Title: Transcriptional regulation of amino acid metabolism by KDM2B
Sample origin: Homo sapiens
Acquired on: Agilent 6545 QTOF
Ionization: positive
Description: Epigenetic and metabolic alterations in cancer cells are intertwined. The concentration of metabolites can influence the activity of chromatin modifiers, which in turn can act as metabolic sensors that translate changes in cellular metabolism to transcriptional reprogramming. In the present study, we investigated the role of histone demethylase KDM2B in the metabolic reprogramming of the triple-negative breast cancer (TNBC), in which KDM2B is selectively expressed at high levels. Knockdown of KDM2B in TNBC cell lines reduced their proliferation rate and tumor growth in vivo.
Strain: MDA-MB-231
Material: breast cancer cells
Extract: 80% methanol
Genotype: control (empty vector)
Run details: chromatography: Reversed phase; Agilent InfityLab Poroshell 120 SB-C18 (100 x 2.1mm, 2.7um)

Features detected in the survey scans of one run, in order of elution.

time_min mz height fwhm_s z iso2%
16.98 344.3148 1.6e6 7 1 -
16.98 425.4089 6.3e5 12 1 -
16.98 438.2662 6.2e5 12 1 18
16.98 311.2937 6.1e5 5 - -
16.98 366.3209 5.4e5 5 - -
16.98 328.3200 4.3e5 7 - -
16.98 157.1332 4.0e5 326 - -
16.98 458.3259 3.3e5 3 - -
16.98 397.4138 2.3e5 12 - -
16.98 278.8874 1.8e5 103 - -
16.98 343.2825 1.8e5 5 - -
16.99 123.0550 3.7e5 6 - -
17.00 265.2517 2.4e5 17 - -
17.00 90.0553 2.3e5 6 - -
17.00 414.4108 2.2e5 18 - -
17.00 678.6855 1.6e5 8 - -
17.01 410.3469 8.6e5 4 - -
17.01 321.3146 5.3e5 12 1 -
17.01 544.3380 4.1e5 5 1 -
17.01 370.2944 3.7e5 7 - -
17.01 324.2516 2.7e5 4 - -
17.01 341.3501 2.2e5 8 - -
17.01 139.1112 1.6e5 7 - -
17.02 288.2521 1.6e6 4 1 -
17.02 253.2150 9.9e5 4 1 -
17.02 293.2078 3.0e5 3 - -
17.04 454.3736 6.4e5 3 - -
17.04 272.2574 4.4e5 6 - -
17.04 298.2732 4.3e5 5 - -
17.04 323.2553 1.8e5 10 - -
17.05 402.3749 3.7e5 42 - -
17.05 185.1643 2.3e5 230 - -
17.06 414.3209 3.6e5 4 1 -
17.06 172.9874 1.8e5 4 - -
17.07 380.1969 1.2e6 4 - -
17.07 436.2606 1.2e6 3 1 -
17.07 498.3992 7.4e5 4 1 -
17.07 700.5028 4.7e5 3 1 -
17.07 450.2748 3.2e5 3 - -
17.07 283.0720 3.1e5 4 - -
17.07 385.1526 1.7e5 3 - -
17.07 413.4176 1.6e5 8 - -
17.08 318.2991 1.4e6 13 1 -
17.08 422.2890 8.3e5 5 1 -
17.08 542.4241 6.5e5 4 1 -
17.08 192.9788 6.0e5 202 - -
17.08 130.1588 5.3e5 262 - -
17.08 647.6447 4.6e5 7 1 14
17.08 405.2621 3.2e5 4 1 -
17.08 334.2943 3.0e5 9 1 -
17.08 459.2397 2.8e5 6 - -
17.08 301.2729 2.4e5 10 - -
17.09 381.2961 8.1e5 7 1 -
17.09 368.3153 3.3e5 6 - -
17.09 312.3157 2.5e5 7 - -
17.09 962.6357 2.1e5 13 - -
17.09 90.0916 2.0e5 10 - -
17.09 327.3359 1.8e5 5 - -
17.11 586.4522 6.5e5 3 1 -
17.11 404.3717 3.2e5 8 - -
17.11 407.2780 3.1e5 5 - -
17.12 267.2672 6.1e5 120 - -
17.12 630.4778 5.7e5 4 1 -
17.12 458.3472 3.9e5 7 1 -
17.12 122.9747 3.6e5 14 - -
17.12 430.4067 3.2e5 30 - -
17.12 315.2520 2.4e5 3 - -
17.12 424.3048 2.0e5 4 - -
17.12 346.3308 1.9e5 17 - -
17.13 341.3038 1.1e6 9 1 -
17.13 674.5041 3.2e5 3 1 -
17.14 468.4580 2.2e5 21 - -
17.15 330.2089 7.8e5 12 - -
17.15 295.2737 6.1e5 7 - -
17.15 326.3047 5.1e5 7 - -
17.15 546.3998 3.5e5 6 - -
17.15 358.3308 2.3e5 9 - -
17.15 416.2664 2.2e5 6 - -
17.15 386.3615 1.8e5 7 - -
17.16 590.4258 3.6e5 6 1 -
17.18 485.2879 4.4e5 4 1 -
17.18 530.3467 3.9e5 3 - -
17.18 534.3322 1.8e5 6 - -
17.18 517.3068 1.7e5 6 - -
17.19 320.2790 6.2e5 4 - -
17.19 303.2520 6.2e5 4 - -
17.19 634.4519 3.1e5 6 1 -
17.19 600.4125 1.9e5 20 - -
17.19 173.0282 1.7e5 5 - -
17.20 678.4769 2.2e5 6 1 -
17.21 250.0856 1.1e6 4 - -
17.21 407.2670 6.2e5 4 1 -
17.21 362.2103 4.1e5 4 - -
17.22 722.5035 1.6e5 8 - -
17.24 399.3574 5.5e5 4 1 -
17.24 201.0055 2.8e5 164 - -
17.24 90.0553 1.8e5 22 - -
17.26 274.2729 3.0e5 110 - -
17.28 422.2889 4.4e5 4 1 -
17.28 367.1317 3.8e5 5 1 -
